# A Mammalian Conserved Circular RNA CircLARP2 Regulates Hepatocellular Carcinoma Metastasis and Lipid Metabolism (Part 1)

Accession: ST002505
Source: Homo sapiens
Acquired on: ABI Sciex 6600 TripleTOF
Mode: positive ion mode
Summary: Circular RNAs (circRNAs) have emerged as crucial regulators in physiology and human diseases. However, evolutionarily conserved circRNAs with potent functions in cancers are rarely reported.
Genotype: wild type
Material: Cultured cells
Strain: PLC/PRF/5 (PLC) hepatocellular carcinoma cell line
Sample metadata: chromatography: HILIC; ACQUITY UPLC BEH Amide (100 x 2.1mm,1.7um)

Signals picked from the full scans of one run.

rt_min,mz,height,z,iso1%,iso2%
4.52,298.027,3.6e3,-,-,-
4.53,473.222,1.9e4,1,22,-
4.53,217.468,1.9e4,-,-,-
4.53,280.054,1.5e4,1,13,-
4.53,357.198,4.5e3,-,-,-
4.53,458.249,3.1e3,-,-,-
4.53,537.117,2.8e3,-,-,-
4.53,497.188,2.7e3,-,-,-
4.53,321.235,2.4e3,-,-,-
4.54,296.029,2.3e4,-,-,-
4.54,85.028,1.8e4,-,-,-
4.54,126.053,4.7e3,-,-,-
4.54,169.069,3.8e3,-,-,-
4.54,199.016,3.8e3,-,-,-
4.55,286.102,1.4e4,-,-,-
4.55,184.097,1.3e4,1,11,-
4.55,139.056,3.8e3,-,-,-
4.55,96.044,3.6e3,-,-,-
4.55,341.074,3.2e3,-,-,-
4.55,90.056,2.8e3,-,-,-
4.56,397.073,1.4e4,1,23,-
4.56,222.097,1.2e4,-,-,-
4.56,262.090,5.8e3,-,-,-
4.56,221.090,3.8e3,-,-,-
4.56,431.082,3.3e3,-,-,-
4.56,85.909,2.7e3,-,-,-
4.56,187.077,2.5e3,-,-,-
4.57,397.078,1.1e4,-,-,-
4.57,232.169,1.1e4,1,16,-
4.57,568.284,1.0e4,1,37,-
4.57,354.198,4.8e3,-,-,-
4.57,381.026,3.0e3,-,-,-
4.57,237.179,2.9e3,-,-,-
4.57,264.080,2.7e3,-,-,-
4.58,209.995,9.8e3,-,-,-
4.58,87.025,6.4e3,-,-,-
4.58,319.098,4.4e3,-,-,-
4.58,188.174,3.4e3,-,-,-
4.58,230.920,2.7e3,-,-,-
4.59,337.054,1.1e4,1,12,10
4.59,102.054,9.1e3,-,-,-
4.60,225.970,1.2e4,1,8,-
4.60,229.153,5.0e3,-,-,-
4.61,188.004,4.1e3,-,-,-
4.62,254.158,1.1e4,-,-,-
4.62,246.132,9.3e3,1,17,-
4.62,148.041,4.2e3,-,-,-
4.62,359.033,4.0e3,1,15,-
4.62,375.009,2.9e3,1,26,33
4.62,61.010,2.6e3,-,-,-
4.64,102.090,1.1e4,1,6,-
4.64,194.021,7.3e3,1,8,8
4.64,248.025,3.3e3,-,-,-
4.64,72.080,2.4e3,-,-,-
4.65,83.910,7.0e3,-,-,-
4.65,94.064,5.7e3,-,-,-
4.65,155.974,4.4e3,-,-,-
4.65,166.107,3.7e3,-,-,-
4.66,139.999,2.4e3,-,-,-
4.66,84.080,2.4e3,-,-,-
4.67,349.072,5.0e3,-,-,-
4.67,371.053,2.3e3,-,-,-
4.68,144.101,9.1e3,1,11,-
4.68,161.127,7.5e3,-,-,-
4.69,98.974,5.5e3,-,-,-
4.71,389.087,7.9e3,-,-,-
4.71,383.071,6.5e3,1,17,-
4.71,212.112,2.7e3,-,-,-
4.72,184.057,2.2e4,1,7,-
4.72,282.119,1.9e4,1,20,-
4.72,166.046,1.1e4,-,-,-
4.72,361.090,1.1e4,1,14,-
4.72,200.027,7.2e3,-,-,-
4.72,175.118,6.2e3,-,-,-
4.72,120.081,3.9e3,-,-,-
4.72,572.138,3.8e3,1,23,-
4.72,263.145,3.8e3,1,14,-
4.72,307.030,2.4e3,-,-,-
4.73,405.063,1.1e4,1,15,11
4.73,588.112,3.9e3,1,26,15
4.73,399.047,2.7e3,-,-,-
4.73,478.992,2.4e3,1,20,56
4.73,355.152,2.3e3,-,-,-
4.74,421.037,1.4e4,1,16,17
4.74,604.086,5.4e3,-,-,-
4.74,224.011,4.6e3,-,-,-
4.75,620.059,1.5e4,-,-,-
4.75,519.010,7.5e3,-,-,-
4.75,160.900,4.0e3,-,-,-
4.77,417.964,1.6e4,-,-,-
4.77,208.011,1.2e4,-,-,-
4.77,522.967,1.2e4,-,-,-
4.77,424.990,1.1e4,-,-,-
4.77,536.985,8.9e3,-,-,-
4.77,227.966,8.6e3,-,-,-
4.77,319.989,5.5e3,-,-,-
4.77,515.938,5.1e3,-,-,-
4.77,632.959,4.9e3,-,-,-
4.77,243.916,4.4e3,-,-,-
4.77,419.963,4.1e3,-,-,-
